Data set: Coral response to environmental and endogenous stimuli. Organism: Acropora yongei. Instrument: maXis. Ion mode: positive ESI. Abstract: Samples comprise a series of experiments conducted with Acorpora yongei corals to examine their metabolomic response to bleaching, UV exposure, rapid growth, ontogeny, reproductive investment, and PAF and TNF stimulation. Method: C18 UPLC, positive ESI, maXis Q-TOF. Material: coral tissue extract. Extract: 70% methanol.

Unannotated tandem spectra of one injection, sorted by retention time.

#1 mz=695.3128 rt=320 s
113.098 886
161.095 662
175.957 788
187.037 999
206.037 718
207.138 774
267.126 718
343.016 901
357.903 830
365.206 662
392.010 929
392.874 662
420.188 746
441.263 732
450.162 816
452.009 647
461.254 605
481.701 647
484.137 746
512.229 647
520.810 704
534.289 633
573.791 676
587.834 802
591.308 633
635.438 746
676.469 662
677.287 830

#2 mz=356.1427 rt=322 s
122.041 215
129.070 165
131.002 232
138.024 200
140.990 165
145.102 262
147.024 167
149.092 182
156.035 694
158.993 320
171.123 170
182.036 357
191.023 297
194.092 584
195.016 212
199.041 215
209.044 195
210.047 262
221.046 182
228.063 450
237.064 187
252.061 170
267.065 177
275.121 999
276.123 415
312.057 167
313.149 230
354.204 210

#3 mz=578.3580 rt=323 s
104.107 807
105.110 78
121.962 74
125.000 81
132.100 477
133.111 84
176.087 81
178.106 209
184.075 484
234.138 77
252.146 162
265.104 74
277.149 80
281.119 77
293.161 78
306.159 84
346.175 78
386.218 91
387.215 132
421.208 74
423.191 85
457.219 81
482.841 110
560.358 999
560.452 96
561.360 273
562.372 89
576.357 138

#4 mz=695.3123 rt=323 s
107.970 725
147.108 752
178.956 698
192.937 643
217.108 698
237.166 561
273.148 985
278.891 602
284.173 561
400.042 575
429.243 533
455.867 657
459.260 561
462.126 547
467.808 602
489.269 821
512.779 999
512.837 547
520.151 588
533.267 629
537.039 766
549.252 602
561.430 670
568.568 889
572.037 670
608.332 684
609.334 794
652.889 643

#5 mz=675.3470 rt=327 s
97.106 223
105.071 204
121.071 207
135.115 352
145.050 493
159.112 243
161.133 322
163.059 223
171.113 217
173.133 417
175.111 332
175.151 424
181.119 270
185.134 355
200.146 197
213.156 197
241.197 585
255.129 230
259.205 999
277.221 312
330.219 207
333.249 375
351.252 549
352.258 273
367.226 204
495.289 299
496.307 246
673.336 493

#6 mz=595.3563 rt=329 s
104.104 214
105.072 64
132.101 170
176.089 63
181.100 59
193.158 63
210.122 69
277.144 67
307.158 64
346.178 78
347.194 63
384.224 87
386.211 97
392.886 59
405.229 64
412.242 63
427.102 60
439.250 70
467.200 125
468.260 999
469.260 230
470.258 102
471.257 82
492.594 61
495.236 59
539.257 84
542.281 63
593.369 66

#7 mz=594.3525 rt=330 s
104.106 238
127.033 73
132.101 999
176.093 392
177.092 81
179.108 79
233.129 76
234.131 101
251.139 74
306.154 988
307.157 118
320.175 114
346.182 372
346.245 83
347.189 118
348.190 114
350.190 88
386.219 176
387.221 399
404.228 121
416.230 128
420.228 80
428.229 91
429.218 76
468.256 249
576.358 109
577.335 95
594.355 200

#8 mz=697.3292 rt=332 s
107.048 571
123.085 591
137.064 469
190.941 459
203.085 541
211.069 490
219.139 673
235.135 459
247.093 449
259.201 469
261.159 541
299.199 602
308.153 510
309.240 500
323.118 469
389.249 663
406.315 459
427.205 479
442.962 530
480.478 561
516.820 459
535.274 999
552.759 459
628.352 724
631.341 622
635.378 459
642.743 541
695.410 714

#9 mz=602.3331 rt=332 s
125.000 76
169.085 75
184.073 999
185.075 86
186.077 78
189.084 68
191.032 62
223.084 73
224.930 86
226.947 76
239.088 75
259.104 73
278.210 73
312.119 119
315.169 72
344.163 62
352.157 114
357.301 78
390.235 72
413.257 64
444.832 69
476.229 64
516.865 64
542.260 72
543.965 76
545.213 93
548.299 80
602.334 68

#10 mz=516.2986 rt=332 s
120.970 148
121.058 146
121.104 135
131.082 122
157.104 107
158.965 99
159.971 104
166.092 104
174.035 180
175.148 130
184.072 999
185.081 182
185.977 154
186.142 130
240.098 216
241.077 200
249.175 146
277.106 138
318.879 135
327.148 138
333.253 151
334.245 120
341.093 159
345.194 109
353.156 99
373.144 169
391.211 135
459.221 120

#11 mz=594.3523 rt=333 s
104.107 200
132.103 102
173.021 87
176.091 100
179.137 118
212.149 100
227.175 91
238.148 98
250.126 89
260.173 121
260.918 103
288.914 93
294.150 95
306.154 178
308.985 100
335.065 112
346.185 103
391.250 89
404.213 98
416.212 93
419.299 103
448.095 112
449.082 93
468.261 999
469.269 134
480.846 107
509.261 95
510.290 143

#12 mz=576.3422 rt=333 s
98.988 118
104.106 417
131.091 84
132.102 247
135.047 82
137.059 76
137.104 84
162.105 87
190.147 84
191.068 95
220.925 73
263.096 78
282.071 74
288.927 73
296.956 81
298.136 99
306.925 94
327.221 78
377.157 87
388.294 126
389.285 76
395.181 92
401.289 99
411.822 81
412.380 73
509.269 223
560.360 150
576.350 999

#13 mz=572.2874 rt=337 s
91.052 153
111.080 153
119.084 203
123.123 144
129.060 207
133.090 126
138.096 161
145.100 133
150.134 135
155.084 148
161.141 137
165.159 212
171.117 218
173.022 240
177.160 131
183.112 129
203.176 131
213.158 238
215.180 124
236.140 135
248.917 126
265.178 148
293.116 137
295.239 177
313.204 144
387.288 999
388.295 299
389.302 222

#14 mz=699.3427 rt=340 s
107.967 636
121.102 681
140.959 556
161.126 511
161.143 716
175.103 511
183.074 477
202.162 613
210.852 602
227.103 522
243.037 534
243.950 624
253.136 522
288.907 534
303.227 749
319.160 670
357.245 488
377.262 999
428.860 965
439.209 579
446.812 568
448.003 590
482.283 488
498.287 590
515.257 806
537.321 624
567.217 511
585.834 636

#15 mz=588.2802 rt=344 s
98.993 185
105.066 179
106.076 230
107.083 171
121.067 179
121.101 160
139.110 361
147.115 176
150.105 160
157.099 160
173.020 266
175.108 168
181.100 174
183.111 174
184.073 999
185.080 179
189.124 361
191.143 364
207.072 185
231.176 174
235.202 291
245.192 215
329.251 291
360.872 199
403.280 327
405.322 171
418.293 185
526.379 171

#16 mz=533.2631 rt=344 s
135.105 899
138.138 714
158.966 857
194.927 642
203.052 728
213.005 642
226.168 742
237.101 728
252.105 614
259.073 999
260.089 557
261.101 543
262.921 814
263.089 742
269.137 756
276.931 628
283.091 728
290.092 571
300.167 814
309.209 742
322.172 543
329.164 771
364.686 599
377.900 599
420.804 913
449.158 628
470.364 842
487.357 814

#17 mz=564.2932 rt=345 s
104.108 40
107.085 37
109.102 78
117.069 43
119.086 37
121.065 37
131.084 55
146.104 38
146.982 999
147.984 56
161.131 50
165.004 37
175.145 39
177.131 40
185.145 49
187.132 45
201.160 41
203.143 43
285.218 42
291.137 45
297.202 37
359.256 269
360.264 102
381.238 401
381.288 44
382.240 89
505.232 471
506.238 188

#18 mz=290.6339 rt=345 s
91.053 168
104.107 250
112.990 253
119.085 236
124.997 475
131.005 161
136.933 295
152.035 191
162.003 154
166.061 399
177.155 158
181.024 444
182.032 154
184.074 999
192.952 224
198.973 172
203.091 177
205.060 229
210.963 222
215.078 158
219.071 184
219.101 158
228.978 158
233.086 255
240.098 590
254.128 158
256.013 189
280.059 161

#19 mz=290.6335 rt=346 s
104.106 313
108.086 154
111.981 154
112.991 241
117.069 178
118.919 159
119.085 159
123.081 154
124.999 291
158.041 188
162.947 183
166.030 191
166.067 185
169.057 212
180.958 162
181.025 379
184.044 162
184.072 999
192.959 239
198.971 239
211.075 156
219.012 193
219.089 180
223.061 162
233.082 286
240.098 557
245.173 159
261.095 167

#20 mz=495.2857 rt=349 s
95.085 292
101.026 173
103.040 298
105.069 631
109.030 200
115.054 171
119.086 406
121.102 173
133.103 241
134.105 181
137.057 176
145.102 300
147.121 309
150.138 287
151.111 173
160.118 179
161.133 376
171.116 309
184.074 999
190.035 187
204.116 214
235.092 219
243.077 198
259.203 281
265.133 184
333.241 263
334.248 181
349.274 181

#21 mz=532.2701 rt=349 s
95.039 541
104.106 548
121.100 466
135.084 578
156.036 518
158.964 811
175.148 421
178.099 443
213.164 436
242.206 624
250.197 511
252.156 398
276.130 999
277.220 466
315.166 616
334.251 443
335.083 481
353.246 473
361.273 443
367.107 473
378.209 451
381.172 413
399.115 458
401.201 428
458.766 526
469.066 406
488.719 503
498.491 458

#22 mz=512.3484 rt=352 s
103.040 170
104.107 999
105.119 174
128.951 170
131.082 184
132.101 305
147.116 184
159.008 166
177.004 244
178.103 340
186.139 191
189.127 198
202.020 202
219.024 234
219.094 213
227.021 170
234.126 163
237.040 163
240.086 209
274.115 166
277.145 181
281.175 170
329.123 166
379.216 198
408.323 166
457.234 170
467.101 198
510.365 266

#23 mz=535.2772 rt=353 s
88.870 340
104.106 999
123.112 330
131.084 310
132.101 670
149.978 280
158.960 270
165.090 315
185.050 315
201.079 260
211.028 255
222.047 285
237.098 305
255.055 265
259.072 310
276.126 320
293.041 270
306.074 270
343.174 295
357.240 300
367.179 335
371.048 340
372.226 255
373.236 355
374.907 295
397.863 265
518.319 260
533.267 500

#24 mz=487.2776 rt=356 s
123.125 476
127.109 373
129.988 333
145.071 357
169.042 468
184.066 373
185.031 412
189.021 381
193.089 452
203.049 999
205.052 301
213.105 476
229.071 341
251.126 412
255.097 508
259.082 436
261.140 523
291.055 373
292.905 373
325.240 373
336.881 444
343.142 539
349.203 365
351.188 357
363.231 341
371.185 444
404.068 341
455.222 317

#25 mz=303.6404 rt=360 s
101.024 272
104.106 439
105.005 401
109.100 247
118.922 284
119.086 293
124.999 639
131.018 238
162.947 623
167.045 247
171.126 242
181.026 702
184.072 949
186.849 263
191.034 247
198.965 242
210.093 293
210.967 355
216.973 293
225.075 251
239.103 297
240.101 999
241.109 330
259.101 247
265.110 410
277.112 251
283.091 251
285.245 255

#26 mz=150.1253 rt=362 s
90.097 31
91.055 19
93.069 26
94.065 16
96.081 23
103.036 22
104.049 18
105.060 22
106.068 21
107.050 18
107.074 37
117.067 23
118.063 19
119.071 60
120.081 169
121.086 34
121.110 14
122.096 19
123.101 20
134.096 542
134.945 14
135.104 999
136.034 14
136.107 155
136.140 23
137.106 25
148.110 15
150.127 95

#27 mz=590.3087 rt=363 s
104.103 93
106.060 93
135.114 116
146.981 533
147.123 91
179.148 118
184.074 999
185.077 110
242.014 100
255.160 109
295.052 96
303.264 96
331.259 105
332.251 105
345.206 167
361.281 96
374.326 93
384.123 96
385.276 230
386.271 100
388.300 109
405.293 345
406.300 255
407.265 134
407.301 93
434.836 94
527.489 93
531.250 231

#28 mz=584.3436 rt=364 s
104.105 35
184.073 125
213.165 26
278.988 26
287.164 27
295.089 27
301.165 28
304.149 25
346.220 36
362.670 26
367.195 52
368.844 27
385.268 40
386.271 23
387.289 28
396.107 27
406.148 29
425.264 71
453.245 23
481.255 27
521.201 24
525.283 999
526.285 239
527.284 73
528.294 41
529.530 23
531.241 42
544.355 24

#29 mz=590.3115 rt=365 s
104.108 248
107.085 46
146.982 273
159.114 46
169.096 44
171.115 41
184.073 521
210.084 50
222.944 42
258.102 44
260.054 49
294.164 47
328.698 42
345.169 45
405.304 73
406.293 50
407.251 58
435.152 44
487.213 42
505.259 47
525.277 47
526.276 55
531.250 999
532.252 318
533.254 55
534.179 42
536.956 46
590.319 63

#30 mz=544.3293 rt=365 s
104.108 263
132.104 104
143.089 54
146.983 73
149.058 66
155.083 64
178.105 56
184.073 999
193.076 63
203.046 69
235.025 56
252.134 60
259.082 57
283.038 56
284.147 59
289.149 68
337.134 66
404.485 70
471.258 64
483.251 74
488.231 58
498.313 60
526.326 73
537.247 77
537.303 313
538.307 157
539.292 79
541.326 57

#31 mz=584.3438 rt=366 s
106.064 96
151.111 121
167.104 115
184.085 117
185.045 141
226.944 123
246.125 78
263.196 117
278.068 84
313.275 109
362.924 102
365.142 107
382.054 92
383.230 115
388.880 84
389.933 117
406.196 107
407.207 84
460.865 84
481.265 92
482.280 80
513.305 157
520.823 88
525.283 999
526.289 125
527.279 105
531.243 90
551.296 80

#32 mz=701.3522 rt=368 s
97.069 250
169.081 245
198.057 287
266.136 222
271.113 208
294.939 296
299.158 430
309.168 185
313.177 240
319.200 180
330.154 236
353.912 190
359.184 999
365.172 217
369.207 273
370.252 185
384.181 190
401.237 180
405.222 217
428.997 185
512.888 208
520.837 204
531.230 231
533.266 204
534.276 217
534.934 213
567.241 222
664.705 264

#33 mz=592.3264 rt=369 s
95.914 66
146.981 999
157.082 77
163.079 67
179.142 68
180.001 80
184.067 85
253.076 71
258.113 69
287.265 71
317.169 62
321.283 87
331.142 62
331.256 77
340.852 62
387.289 189
409.268 407
410.276 140
411.269 73
414.135 67
439.242 76
486.254 73
490.221 76
505.182 65
531.258 89
533.262 532
534.270 231
535.287 72

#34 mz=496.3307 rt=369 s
121.067 75
127.078 86
131.082 81
147.080 85
158.965 96
161.136 79
164.049 101
179.059 99
184.072 999
185.073 274
213.043 92
226.953 83
232.163 85
233.095 74
258.110 94
289.161 105
298.071 86
299.075 74
305.375 72
315.664 147
337.122 83
367.202 107
385.048 74
420.873 81
427.353 103
436.082 81
471.193 74
478.326 85

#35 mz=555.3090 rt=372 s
120.966 16
177.029 87
179.921 14
193.095 10
233.090 227
234.095 38
251.098 38
277.004 13
289.154 999
289.804 12
290.156 172
291.160 21
307.163 115
308.167 11
335.892 12
418.880 11
516.631 11

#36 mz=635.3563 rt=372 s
123.041 24
137.134 34
145.104 39
159.044 71
161.138 28
172.090 40
184.074 25
220.928 30
226.956 65
227.100 25
285.195 27
289.157 101
290.154 27
300.130 59
301.134 65
304.944 24
354.894 28
367.202 30
368.211 38
369.202 999
370.207 308
371.219 118
372.357 47
408.489 29
454.042 25
529.100 32
549.382 26
577.028 28

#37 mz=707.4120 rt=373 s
159.038 61
249.112 59
288.921 55
289.175 71
311.111 68
359.226 72
364.249 75
369.199 83
387.195 59
398.448 67
414.148 83
414.829 67
419.275 65
439.046 73
439.237 101
439.297 76
441.180 56
441.262 999
442.262 257
443.271 105
444.287 75
468.239 81
508.458 87
515.207 64
523.853 76
599.320 57
677.811 61
691.281 65

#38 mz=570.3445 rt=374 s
99.000 87
104.107 462
105.070 78
106.047 71
110.104 87
125.000 71
128.069 74
135.003 78
145.105 71
175.148 77
184.071 999
184.099 135
185.078 128
197.058 98
199.139 78
212.146 81
309.041 95
325.164 84
366.179 90
387.283 155
388.315 94
401.863 80
425.146 101
425.241 90
442.790 71
509.243 73
552.343 202
570.352 212

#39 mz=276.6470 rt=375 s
99.986 371
104.107 317
105.113 281
106.115 437
107.968 287
109.104 293
112.988 999
130.999 467
131.089 377
147.116 311
151.062 329
162.039 323
162.942 371
169.925 455
175.113 347
184.075 646
194.941 299
210.058 341
212.915 287
215.186 311
227.054 353
228.981 329
231.082 347
237.021 317
240.027 305
240.089 299
243.065 287
247.149 383

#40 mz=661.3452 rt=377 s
104.108 188
155.070 168
183.109 152
237.126 116
289.147 109
291.150 131
301.106 113
306.921 122
323.195 127
325.201 111
332.117 122
333.238 111
335.126 111
341.209 999
342.212 256
343.182 129
359.177 109
379.991 161
394.169 136
395.201 116
397.240 313
437.230 131
463.072 104
518.283 116
535.168 131
601.341 116
643.415 138
661.354 562

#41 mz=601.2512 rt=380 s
104.106 629
145.100 555
179.111 604
199.149 567
201.032 666
226.947 592
228.972 765
239.240 937
268.045 765
288.997 629
304.980 765
311.071 567
325.015 617
335.146 654
336.214 567
359.227 580
379.167 580
379.267 678
383.215 925
430.747 875
459.248 727
464.338 567
479.233 654
497.155 629
541.315 567
563.390 654
597.175 777
599.221 999

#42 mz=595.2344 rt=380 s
131.005 351
156.041 365
162.991 419
183.001 365
222.960 601
231.143 405
232.965 520
264.969 601
265.965 398
282.978 999
283.984 459
295.206 615
300.991 662
301.093 466
311.131 351
313.209 432
314.234 452
318.173 371
321.383 392
331.204 358
337.200 405
345.018 344
353.179 412
357.017 594
413.687 378
413.752 398
429.261 378
447.797 365

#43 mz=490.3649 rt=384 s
91.053 58
95.085 80
104.107 999
105.106 64
105.110 55
132.101 500
140.147 52
151.010 57
162.961 58
164.991 54
167.977 57
183.063 67
195.113 51
203.099 55
210.047 51
239.240 57
252.136 56
253.158 54
268.295 71
315.038 66
319.110 51
331.228 69
347.205 60
349.256 58
360.056 54
371.224 50
397.145 72
405.333 57

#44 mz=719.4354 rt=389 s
109.102 51
145.064 53
184.072 61
226.951 47
235.089 45
282.197 44
288.916 48
307.193 43
350.900 45
356.924 43
367.354 43
368.155 51
369.283 58
371.217 999
371.335 48
372.224 135
372.274 43
373.171 57
373.226 126
403.212 45
404.880 44
470.880 52
496.279 44
529.758 45
569.379 44
629.337 45
700.472 45
716.613 51

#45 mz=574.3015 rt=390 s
88.040 139
98.984 150
104.110 166
110.104 150
111.079 132
121.110 134
145.100 143
149.137 231
168.005 127
173.026 130
184.071 405
186.083 134
199.125 130
201.158 132
203.173 268
229.116 139
232.141 130
261.223 141
262.198 148
273.246 157
313.179 136
315.273 312
316.265 155
389.303 999
390.308 257
403.296 157
528.293 132
572.364 141

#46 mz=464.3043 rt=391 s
93.074 224
121.032 224
129.991 175
142.026 473
145.102 186
155.011 212
181.076 283
204.104 183
245.042 231
249.109 239
258.906 231
262.921 235
264.158 194
278.187 205
291.235 171
292.297 999
293.299 552
307.183 183
310.306 604
355.171 216
381.117 194
383.113 239
384.157 209
404.412 268
419.755 190
445.285 183
446.336 198
461.254 212

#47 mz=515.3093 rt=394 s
98.984 68
107.962 57
111.077 49
122.056 53
125.002 56
127.031 53
154.033 47
158.965 50
184.075 89
185.044 45
203.054 40
216.062 38
218.106 58
231.115 45
246.105 44
261.027 39
275.042 56
276.063 48
289.218 40
314.798 38
383.202 40
391.163 42
396.851 40
441.266 56
445.310 56
461.309 59
482.321 50
515.317 999

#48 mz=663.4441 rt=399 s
165.126 120
166.064 104
184.074 224
246.949 104
247.131 110
252.889 96
279.137 151
283.155 145
322.050 102
325.222 199
326.231 96
327.192 106
341.200 110
343.224 999
344.001 136
344.223 220
345.226 126
359.229 104
365.103 110
379.239 185
390.215 112
395.223 122
397.231 138
460.873 96
481.155 98
567.875 104
586.160 104
601.317 102

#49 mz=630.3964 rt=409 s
104.105 178
113.058 186
181.105 143
184.070 181
200.952 160
203.003 192
350.245 149
363.159 134
373.224 146
390.258 131
415.217 128
425.386 143
443.158 166
447.348 498
448.343 218
461.112 134
465.357 128
487.277 454
488.283 163
506.879 160
544.053 143
546.366 178
547.371 236
571.334 999
571.723 175
572.343 262
573.335 128
615.332 140

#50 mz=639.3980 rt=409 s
177.089 117
184.072 999
184.098 110
185.081 91
186.075 102
265.178 107
291.181 86
292.136 134
308.233 114
333.191 112
341.216 157
350.889 117
370.898 105
373.237 226
374.234 105
375.200 195
375.238 124
397.244 105
439.846 150
441.748 114
487.277 114
501.093 98
557.137 102
592.135 117
593.211 105
606.419 91
611.271 86
639.402 584

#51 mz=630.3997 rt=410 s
127.074 84
146.981 108
158.960 82
159.965 131
183.100 90
226.168 92
226.959 86
245.129 95
252.111 84
266.093 80
281.199 116
288.917 146
291.133 84
301.136 82
316.180 86
329.214 88
331.225 101
447.346 652
447.408 101
448.349 319
449.275 86
461.258 88
571.335 999
572.345 418
573.346 134
611.345 93
614.300 105
630.409 260
